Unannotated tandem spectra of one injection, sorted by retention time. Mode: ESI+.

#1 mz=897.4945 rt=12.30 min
> 40 %:
897.497
≤ 10 %:
894.547

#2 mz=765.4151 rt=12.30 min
> 40 %:
765.417
≤ 10 %:
271.150 / 243.119 / 214.118 / 199.094

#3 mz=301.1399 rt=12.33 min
> 40 %:
301.140
≤ 10 %:
159.068

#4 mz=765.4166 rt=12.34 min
> 40 %:
765.417
≤ 10 %:
243.120 / 200.102 / 199.094

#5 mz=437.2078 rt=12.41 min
> 40 %:
437.206 / 307.138
10–40 %:
298.131 / 297.064 / 279.106 / 279.053 / 261.042 / 222.991 / 217.053 / 204.980 / 195.012 / 186.007 / 105.070
≤ 10 %:
435.222 / 270.101 / 235.065 / 177.002 / 167.996

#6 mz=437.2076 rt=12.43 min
> 40 %:
437.207 / 307.137 / 261.043
10–40 %:
298.132 / 297.064 / 279.107 / 279.054 / 270.100 / 235.063 / 222.992 / 217.053 / 204.981 / 195.012 / 177.002 / 167.996 / 149.023 / 105.069
≤ 10 %:
186.008

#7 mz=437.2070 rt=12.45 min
> 40 %:
437.207 / 307.137 / 298.132
10–40 %:
409.182 / 297.065 / 279.105 / 279.054 / 261.043 / 235.063 / 222.991 / 217.052 / 204.980 / 195.012 / 186.006 / 177.002 / 167.997 / 105.069
≤ 10 %:
435.220

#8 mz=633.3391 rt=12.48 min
> 40 %:
633.339
10–40 %:
355.203
≤ 10 %:
279.157 / 215.088 / 199.094 / 186.087 / 171.064 / 156.076 / 149.024 / 131.082 / 127.036 / 111.042

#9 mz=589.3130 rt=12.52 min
> 40 %:
589.312
10–40 %:
149.023
≤ 10 %:
279.159 / 205.086 / 171.063 / 156.074 / 155.069 / 142.059 / 127.036 / 111.042

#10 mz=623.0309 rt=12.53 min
> 40 %:
623.032 / 540.006 / 477.990 / 393.970
10–40 %:
558.017 / 541.008 / 475.994 / 455.989 / 415.973 / 413.977 / 351.962 / 331.954 / 290.929 / 289.942 / 269.936 / 125.992
≤ 10 %:
457.983 / 287.947

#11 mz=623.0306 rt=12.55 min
> 40 %:
623.031 / 540.007 / 477.989 / 393.971
10–40 %:
558.017 / 475.993 / 455.989 / 415.975 / 413.977 / 353.957 / 351.959 / 331.953 / 329.958 / 311.948 / 290.928 / 289.942 / 269.937 / 125.991

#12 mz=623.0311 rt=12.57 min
> 40 %:
623.031 / 540.007
10–40 %:
558.015 / 477.989 / 475.995 / 455.989 / 415.973 / 413.977 / 393.970 / 351.960 / 331.954 / 290.927 / 289.942 / 125.992
≤ 10 %:
541.010 / 457.982 / 395.964 / 269.936

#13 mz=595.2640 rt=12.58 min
> 40 %:
317.114
10–40 %:
318.118
≤ 10 %:
319.112

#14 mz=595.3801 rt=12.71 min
> 40 %:
595.380
10–40 %:
317.115
≤ 10 %:
318.119

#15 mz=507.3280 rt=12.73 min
> 40 %:
507.329
10–40 %:
369.205
≤ 10 %:
421.218 / 369.706 / 155.068 / 149.023 / 131.081

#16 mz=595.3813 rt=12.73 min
> 40 %:
595.380
10–40 %:
317.114
≤ 10 %:
318.119 / 301.140

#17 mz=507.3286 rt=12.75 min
> 40 %:
507.328
10–40 %:
369.204
≤ 10 %:
421.219 / 369.704 / 155.068 / 149.023 / 131.081

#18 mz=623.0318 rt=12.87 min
> 40 %:
623.030 / 540.007 / 393.970
10–40 %:
558.019 / 477.991 / 475.995 / 457.984 / 455.985 / 415.971 / 413.978 / 395.968 / 351.962 / 331.953 / 291.938 / 289.942 / 269.937
≤ 10 %:
333.950 / 186.962

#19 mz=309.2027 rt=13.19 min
> 40 %:
309.203
≤ 10 %:
221.151

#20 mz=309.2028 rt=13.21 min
> 40 %:
309.203
≤ 10 %:
221.151

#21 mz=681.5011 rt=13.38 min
> 40 %:
352.246 / 194.115 / 165.112
10–40 %:
306.241 / 210.110 / 180.099 / 150.089 / 81.018
≤ 10 %:
353.249 / 238.106 / 195.118 / 193.107 / 192.099 / 166.118 / 164.105 / 122.057 / 108.043 / 94.027

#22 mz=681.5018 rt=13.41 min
> 40 %:
352.245 / 194.115 / 165.112
10–40 %:
353.250 / 306.240 / 210.110 / 195.119 / 180.100 / 150.089 / 81.019
≤ 10 %:
239.112 / 238.104 / 193.106 / 166.118 / 164.104 / 122.058 / 108.042 / 94.027

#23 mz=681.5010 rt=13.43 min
> 40 %:
352.245 / 194.115 / 165.112
10–40 %:
353.249 / 306.242 / 210.109 / 193.107 / 180.099 / 150.089 / 81.019
≤ 10 %:
195.118 / 166.117 / 164.105 / 136.073 / 94.026

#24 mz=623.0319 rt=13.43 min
> 40 %:
623.031 / 540.007 / 393.970
10–40 %:
558.018 / 477.990 / 475.994 / 455.987 / 415.972 / 413.977 / 373.965 / 351.961 / 333.949 / 331.954 / 291.940 / 289.943 / 269.937 / 125.992
≤ 10 %:
311.948

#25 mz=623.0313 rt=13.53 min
> 40 %:
623.032 / 540.007 / 393.971
10–40 %:
558.019 / 477.990 / 475.994 / 455.989 / 415.973 / 413.977 / 351.962 / 331.953 / 329.958 / 289.944 / 269.936 / 125.992 / 105.070
≤ 10 %:
395.966 / 311.948

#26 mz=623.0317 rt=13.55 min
> 40 %:
623.032 / 540.007 / 477.990 / 105.069
10–40 %:
558.019 / 541.009 / 475.995 / 455.987 / 415.973 / 413.977 / 393.971 / 353.956 / 351.960 / 331.953 / 329.958 / 289.943 / 269.938 / 125.991

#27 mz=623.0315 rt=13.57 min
> 40 %:
623.031 / 540.007
10–40 %:
558.016 / 477.989 / 475.994 / 455.990 / 415.972 / 413.977 / 393.972 / 351.960 / 331.954 / 289.943 / 105.070
≤ 10 %:
541.005 / 457.984 / 353.956 / 269.936 / 125.992

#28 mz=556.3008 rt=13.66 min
> 40 %:
556.299 / 105.070
10–40 %:
106.073
≤ 10 %:
133.085 / 89.060

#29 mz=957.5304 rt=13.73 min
> 40 %:
957.532
≤ 10 %:
105.071

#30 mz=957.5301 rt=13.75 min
> 40 %:
957.532
≤ 10 %:
105.071

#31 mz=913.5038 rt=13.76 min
> 40 %:
913.506
≤ 10 %:
105.070

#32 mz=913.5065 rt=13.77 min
> 40 %:
913.505
≤ 10 %:
105.071

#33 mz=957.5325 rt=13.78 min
> 40 %:
957.532
≤ 10 %:
105.070

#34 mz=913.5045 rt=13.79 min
> 40 %:
913.504

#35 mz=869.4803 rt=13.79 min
> 40 %:
869.480
≤ 10 %:
199.093

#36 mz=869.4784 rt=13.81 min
> 40 %:
869.480
≤ 10 %:
419.225 / 331.172 / 287.147 / 271.152 / 243.121 / 214.117 / 200.102 / 186.084 / 171.062 / 105.070

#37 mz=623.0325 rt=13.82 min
> 40 %:
623.033 / 540.007 / 477.990
10–40 %:
558.018 / 475.994 / 455.986 / 415.974 / 413.977 / 393.971 / 353.957 / 351.959 / 331.953 / 329.958 / 290.930 / 289.943 / 125.991
≤ 10 %:
291.940 / 274.933

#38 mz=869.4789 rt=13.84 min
> 40 %:
869.480
≤ 10 %:
331.173 / 287.147 / 243.121 / 214.117 / 105.070

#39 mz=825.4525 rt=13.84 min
> 40 %:
825.453
≤ 10 %:
425.212 / 375.197 / 287.148 / 271.150 / 243.119 / 199.094 / 171.064

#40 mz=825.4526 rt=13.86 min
> 40 %:
825.452
≤ 10 %:
375.198 / 287.146 / 271.151 / 243.118 / 230.114 / 227.127 / 215.090 / 214.117 / 200.102 / 199.094 / 186.086 / 171.062 / 156.075 / 155.067 / 111.041 / 105.070

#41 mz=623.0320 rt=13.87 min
> 40 %:
623.031 / 540.006 / 477.989 / 393.969
10–40 %:
558.016 / 475.994 / 455.985 / 415.972 / 413.977 / 353.955 / 352.943 / 351.958 / 331.954 / 290.926 / 289.943 / 287.948 / 269.937 / 125.993

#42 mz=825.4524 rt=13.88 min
> 40 %:
825.453
≤ 10 %:
375.200 / 287.147 / 271.153 / 243.119 / 200.100 / 199.092 / 171.063 / 156.075 / 155.068 / 142.059 / 105.069

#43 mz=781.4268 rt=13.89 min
> 40 %:
781.427
≤ 10 %:
331.174 / 243.120 / 230.111 / 214.117 / 200.100 / 199.094 / 186.087 / 171.063 / 170.091 / 156.075 / 155.067 / 142.061

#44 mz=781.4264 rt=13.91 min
> 40 %:
781.427
≤ 10 %:
347.167 / 331.172 / 271.151 / 259.116 / 243.120 / 230.114 / 214.117 / 200.102 / 199.094 / 186.086 / 171.062 / 170.091 / 156.075 / 155.067 / 142.059 / 127.036 / 111.041

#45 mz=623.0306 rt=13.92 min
> 40 %:
623.032 / 540.006 / 477.988
10–40 %:
558.017 / 541.010 / 475.994 / 455.988 / 415.973 / 413.977 / 393.970 / 353.957 / 351.961 / 331.954 / 290.928 / 289.942 / 269.937
≤ 10 %:
395.966 / 333.949

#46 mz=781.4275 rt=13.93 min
> 40 %:
781.426
≤ 10 %:
331.173 / 287.148 / 243.121 / 215.090 / 200.102 / 199.094 / 171.061 / 156.075 / 155.068 / 142.060 / 127.037

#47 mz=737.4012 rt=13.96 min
> 40 %:
737.401
≤ 10 %:
303.146 / 287.147 / 271.153 / 215.089 / 200.100 / 199.094 / 186.086 / 171.063 / 156.075 / 155.068 / 142.059 / 127.036 / 111.041

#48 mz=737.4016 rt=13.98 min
> 40 %:
737.401
≤ 10 %:
303.141 / 287.146 / 271.152 / 215.089 / 199.094 / 188.065 / 186.085 / 171.062 / 156.075 / 155.068 / 142.061 / 127.036 / 111.041

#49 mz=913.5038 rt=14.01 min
> 40 %:
913.504
≤ 10 %:
507.274

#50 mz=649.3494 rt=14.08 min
> 40 %:
649.349
10–40 %:
156.075 / 127.037 / 111.042
≤ 10 %:
215.088 / 199.094 / 186.086 / 171.063

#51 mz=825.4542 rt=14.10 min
> 40 %:
825.453
≤ 10 %:
507.272 / 375.201 / 199.095

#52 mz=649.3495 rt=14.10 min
> 40 %:
649.349
10–40 %:
156.076 / 127.036
≤ 10 %:
215.090 / 199.094 / 188.066 / 186.087 / 171.062 / 142.059 / 112.049 / 111.042 / 98.033

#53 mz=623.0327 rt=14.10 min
> 40 %:
623.030 / 540.007 / 477.990 / 393.972
10–40 %:
558.017 / 475.995 / 455.989 / 415.972 / 413.977 / 395.970 / 351.958 / 331.953 / 291.940 / 290.927 / 289.942 / 269.938
≤ 10 %:
353.955 / 125.991

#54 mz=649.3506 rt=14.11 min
> 40 %:
649.350
10–40 %:
199.094 / 156.076 / 127.037 / 111.042
≤ 10 %:
243.118 / 218.076 / 215.089 / 188.065 / 186.086 / 171.063 / 155.069 / 142.060 / 141.052 / 125.058 / 112.049 / 98.033 / 83.010

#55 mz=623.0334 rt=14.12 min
> 40 %:
623.032 / 540.006 / 477.990
10–40 %:
558.017 / 541.007 / 475.994 / 455.988 / 415.973 / 413.976 / 395.967 / 393.971 / 353.956 / 351.960 / 331.955 / 290.927 / 289.945 / 125.992
≤ 10 %:
373.967

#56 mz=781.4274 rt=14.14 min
> 40 %:
781.428
≤ 10 %:
507.271 / 331.174 / 243.120 / 200.103 / 199.093 / 171.063 / 155.069

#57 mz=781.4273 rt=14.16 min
> 40 %:
781.426
10–40 %:
507.273
≤ 10 %:
508.274 / 155.068

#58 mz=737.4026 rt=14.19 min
> 40 %:
737.402
≤ 10 %:
287.146 / 215.089 / 199.094 / 186.086 / 171.063 / 156.076 / 155.068 / 127.037 / 111.041

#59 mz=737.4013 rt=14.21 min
> 40 %:
737.401
≤ 10 %:
287.145 / 199.094 / 186.087 / 171.063 / 156.076 / 155.067 / 127.036

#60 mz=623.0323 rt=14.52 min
> 40 %:
623.032 / 540.007
10–40 %:
558.016 / 541.012 / 477.989 / 475.994 / 455.986 / 415.973 / 413.976 / 393.971 / 351.960 / 331.954 / 289.943 / 269.937
≤ 10 %:
457.984 / 353.957 / 291.938 / 125.992

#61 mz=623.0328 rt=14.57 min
> 40 %:
623.032 / 540.006 / 477.988
10–40 %:
558.016 / 541.012 / 475.993 / 455.987 / 415.972 / 413.977 / 393.972 / 351.959 / 333.950 / 331.955 / 290.928 / 289.944 / 269.937
≤ 10 %:
373.966 / 125.992

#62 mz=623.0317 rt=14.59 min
> 40 %:
623.032 / 540.006 / 477.990 / 393.970
10–40 %:
558.016 / 541.009 / 475.994 / 455.987 / 415.972 / 413.978 / 353.957 / 351.960 / 333.949 / 331.954 / 291.939 / 289.942 / 269.938 / 125.991

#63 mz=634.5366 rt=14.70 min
> 40 %:
353.266
10–40 %:
354.270 / 304.261
≤ 10 %:
355.276 / 305.265 / 302.144 / 301.141

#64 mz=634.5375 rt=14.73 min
> 40 %:
353.266
10–40 %:
354.270 / 304.261
≤ 10 %:
355.273 / 305.265 / 302.143 / 301.141

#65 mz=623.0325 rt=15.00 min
> 40 %:
623.031 / 540.007 / 477.990 / 393.971
10–40 %:
558.018 / 475.994 / 455.989 / 415.972 / 413.977 / 353.955 / 351.960 / 333.950 / 331.953 / 291.937 / 290.928 / 289.944 / 274.933 / 269.937

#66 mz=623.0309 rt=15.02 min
> 40 %:
623.030 / 540.006 / 477.990
10–40 %:
558.017 / 475.995 / 455.988 / 415.972 / 413.977 / 393.971 / 351.960 / 331.955 / 329.956 / 290.927 / 289.943 / 269.936
≤ 10 %:
287.946 / 125.991

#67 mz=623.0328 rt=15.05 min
> 40 %:
623.031 / 540.006 / 477.990 / 393.971
10–40 %:
558.018 / 475.995 / 455.988 / 415.973 / 413.979 / 353.956 / 351.961 / 331.953 / 309.950 / 291.938 / 290.928 / 289.942 / 269.938 / 125.992

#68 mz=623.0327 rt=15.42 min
> 40 %:
623.033 / 540.007 / 393.971
10–40 %:
558.016 / 477.990 / 475.993 / 455.988 / 415.972 / 413.977 / 351.961 / 331.954 / 291.939 / 290.927 / 289.944 / 125.992
≤ 10 %:
541.009 / 329.958 / 269.939

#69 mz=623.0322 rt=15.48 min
> 40 %:
623.033 / 540.007
10–40 %:
558.016 / 541.009 / 477.989 / 475.993 / 455.989 / 415.973 / 413.976 / 393.969 / 353.956 / 351.960 / 331.953 / 311.949 / 289.945 / 269.938
≤ 10 %:
291.938 / 287.947

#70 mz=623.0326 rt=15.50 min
> 40 %:
623.031 / 540.008 / 393.971
10–40 %:
558.016 / 477.989 / 475.993 / 455.988 / 415.972 / 413.976 / 351.961 / 331.955 / 291.941 / 290.929 / 289.944 / 269.937
≤ 10 %:
329.959 / 125.991

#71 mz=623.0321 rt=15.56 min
> 40 %:
623.031 / 540.007 / 477.990
10–40 %:
558.016 / 475.994 / 455.988 / 415.973 / 413.977 / 393.971 / 353.953 / 351.960 / 331.955 / 291.937 / 289.943
≤ 10 %:
457.983 / 349.964 / 333.950 / 290.927

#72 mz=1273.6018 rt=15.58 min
> 40 %:
1273.601 / 637.305
10–40 %:
638.309 / 581.243
≤ 10 %:
639.312 / 582.245

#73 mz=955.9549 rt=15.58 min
> 40 %:
637.304
10–40 %:
638.308 / 581.243
≤ 10 %:
640.313 / 639.312 / 583.248 / 582.246 / 525.180

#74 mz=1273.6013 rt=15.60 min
> 40 %:
1273.601 / 637.305
10–40 %:
638.309 / 581.243
≤ 10 %:
639.312 / 582.247

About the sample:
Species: Burkholderia cenocepacia
MS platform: impact II
Strain: K56-2
Genotype: wild type
Medium: M9 minimal medium
Extract: C18 SPE
Method: positive mode, impact II
Title: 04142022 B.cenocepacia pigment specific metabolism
